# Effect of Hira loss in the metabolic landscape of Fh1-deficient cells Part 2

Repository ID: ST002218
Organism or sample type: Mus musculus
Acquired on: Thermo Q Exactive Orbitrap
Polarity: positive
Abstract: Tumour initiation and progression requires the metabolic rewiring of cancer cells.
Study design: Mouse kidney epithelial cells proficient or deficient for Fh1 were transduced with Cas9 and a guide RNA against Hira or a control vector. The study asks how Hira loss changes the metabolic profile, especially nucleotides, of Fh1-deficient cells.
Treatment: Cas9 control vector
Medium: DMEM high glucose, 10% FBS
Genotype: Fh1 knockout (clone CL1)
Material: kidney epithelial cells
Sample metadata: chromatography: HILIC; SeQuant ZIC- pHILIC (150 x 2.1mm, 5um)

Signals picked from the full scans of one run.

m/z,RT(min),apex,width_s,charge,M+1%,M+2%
97.040,6.47,2.0e5,144,-,-,-
462.233,6.47,1.8e5,30,-,-,-
152.071,6.47,1.2e5,14,-,-,-
116.074,6.49,1.0e6,19,-,-,-
116.059,6.49,5.8e5,9,-,-,-
90.091,6.49,5.6e5,30,-,-,-
186.124,6.49,1.9e5,165,-,-,-
203.139,6.49,1.7e5,28,-,-,-
354.202,6.51,5.9e5,34,-,-,-
309.148,6.51,4.3e5,29,-,-,-
518.296,6.53,4.2e5,25,-,-,-
117.077,6.53,1.9e5,20,-,-,-
157.097,6.55,1.2e6,24,1,11,-
156.102,6.55,1.9e5,24,-,-,-
138.053,6.55,1.8e5,16,-,-,-
160.034,6.55,1.8e5,23,-,-,-
286.176,6.55,1.2e5,26,-,-,-
117.068,6.57,7.6e5,21,-,-,-
328.162,6.57,5.7e5,34,-,-,-
444.068,6.57,5.5e5,26,-,-,-
116.105,6.57,4.7e5,11,-,-,-
288.203,6.57,4.4e5,50,-,-,-
498.281,6.57,4.2e5,26,1,35,-
231.134,6.57,3.1e5,19,-,-,-
172.133,6.57,1.2e5,63,-,-,-
116.053,6.59,1.4e5,13,-,-,-
116.058,6.61,6.5e5,13,-,-,-
329.153,6.61,1.9e5,16,-,-,-
122.096,6.61,1.5e5,8,-,-,-
428.239,6.61,1.3e5,19,-,-,-
519.299,6.61,1.2e5,19,-,-,-
116.084,6.63,6.1e5,5,-,-,-
150.112,6.63,1.3e5,47,-,-,-
114.066,6.65,6.5e5,157,-,-,-
116.077,6.65,4.6e5,24,-,-,-
116.055,6.65,2.8e5,15,-,-,-
526.431,6.65,1.4e5,34,-,-,-
547.072,6.65,1.3e5,32,-,-,-
87.044,6.65,1.2e5,15,-,-,-
116.076,6.68,9.4e5,18,-,-,-
